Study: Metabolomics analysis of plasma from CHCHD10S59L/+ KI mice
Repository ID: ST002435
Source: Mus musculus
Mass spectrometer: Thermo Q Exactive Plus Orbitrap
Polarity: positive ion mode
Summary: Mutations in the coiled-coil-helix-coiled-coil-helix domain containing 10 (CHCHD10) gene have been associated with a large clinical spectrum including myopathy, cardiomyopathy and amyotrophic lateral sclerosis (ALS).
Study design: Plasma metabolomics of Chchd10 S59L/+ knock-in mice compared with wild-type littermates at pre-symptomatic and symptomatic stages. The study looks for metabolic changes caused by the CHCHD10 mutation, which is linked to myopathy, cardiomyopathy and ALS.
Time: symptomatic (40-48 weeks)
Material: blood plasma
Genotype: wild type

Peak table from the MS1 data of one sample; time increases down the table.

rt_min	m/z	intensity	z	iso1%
1.15	493.390	3.3e5	-	-
1.15	696.506	3.2e5	-	-
1.15	149.024	1.5e6	-	-
1.15	484.307	1.4e6	-	-
1.15	380.338	9.8e5	-	-
1.15	544.365	9.6e5	1	41
1.15	187.149	5.9e5	-	-
1.15	227.128	5.2e5	-	-
1.15	598.485	3.6e5	-	-
1.15	408.370	3.5e5	-	-
1.15	614.481	3.4e5	-	-
1.15	385.224	3.2e5	-	-
1.15	488.328	2.8e5	-	-
1.15	247.097	2.7e5	-	-
1.16	460.296	8.0e5	-	-
1.16	513.287	7.8e5	-	-
1.16	363.182	6.7e5	-	-
1.16	627.501	6.6e5	1	50
1.16	363.312	6.3e5	-	-
1.16	369.229	5.4e5	-	-
1.16	293.176	3.9e5	-	-
1.16	626.481	3.5e5	-	-
1.16	176.107	1.3e6	-	-
1.16	395.244	9.2e5	-	-
1.16	172.116	7.1e5	-	-
1.16	463.379	5.4e5	-	-
1.16	465.265	4.9e5	-	-
1.16	528.427	4.2e5	-	-
1.16	229.144	4.2e5	-	-
1.16	305.176	4.1e5	-	-
1.16	259.170	3.6e5	-	-
1.16	159.081	3.5e5	-	-
1.16	386.351	7.5e5	-	-
1.16	481.260	7.4e5	-	-
1.16	500.302	6.9e5	-	-
1.16	461.400	5.5e5	-	-
1.16	219.102	4.3e5	-	-
1.16	389.197	3.6e5	-	-
1.17	383.234	1.3e6	-	-
1.17	187.097	9.7e5	-	-
1.17	151.076	8.8e5	-	-
1.17	379.249	7.8e5	-	-
1.17	187.112	7.7e5	-	-
1.17	452.395	7.4e5	-	-
1.17	387.327	6.1e5	-	-
1.17	185.133	5.3e5	-	-
1.17	307.264	5.1e5	-	-
1.17	534.416	4.8e5	-	-
1.17	381.317	4.6e5	-	-
1.17	233.118	3.7e5	-	-
1.17	315.160	3.7e5	-	-
1.17	556.386	3.6e5	-	-
1.17	447.385	3.5e5	-	-
1.17	485.017	3.4e5	-	-
1.17	169.086	1.4e6	-	-
1.17	104.063	9.9e5	-	-
1.17	304.236	7.9e5	-	-
1.17	203.107	7.0e5	-	-
1.17	574.449	6.9e5	-	-
1.17	249.113	6.6e5	-	-
1.17	317.176	6.5e5	-	-
1.17	253.163	5.0e5	-	-
1.17	485.573	4.8e5	-	-
1.17	396.422	3.9e5	-	-
1.17	325.275	3.8e5	-	-
1.17	205.087	3.8e5	-	-
1.17	169.102	3.5e5	-	-
1.17	203.144	3.4e5	-	-
1.18	327.233	9.9e5	-	-
1.18	163.076	8.1e5	-	-
1.18	207.123	8.1e5	-	-
1.18	129.091	7.6e5	-	-
1.18	251.238	6.2e5	-	-
1.18	273.186	5.8e5	-	-
1.18	301.181	5.7e5	-	-
1.18	381.192	5.4e5	-	-
1.18	321.207	5.1e5	-	-
1.18	137.060	5.1e5	-	-
1.18	694.579	5.0e5	-	-
1.18	69.034	4.5e5	-	-
1.18	229.123	4.4e5	-	-
1.18	308.223	4.2e5	-	-
1.18	325.217	3.7e5	-	-
1.18	445.369	2.0e6	1	29
1.18	217.123	1.9e6	1	19
1.18	638.517	1.8e6	1	51
1.18	235.133	1.7e6	-	-
1.18	165.091	1.5e6	-	-
1.18	424.365	1.4e6	-	-
1.18	333.171	1.3e6	-	-
1.18	103.055	1.3e6	-	-
1.18	326.234	1.0e6	-	-
1.18	321.243	9.2e5	-	-
1.18	201.164	7.5e5	-	-
1.18	543.346	7.4e5	-	-
1.18	214.156	7.0e5	-	-
1.18	478.463	6.9e5	-	-
1.18	85.029	6.4e5	-	-
1.18	323.259	5.7e5	-	-
1.18	223.170	5.6e5	-	-
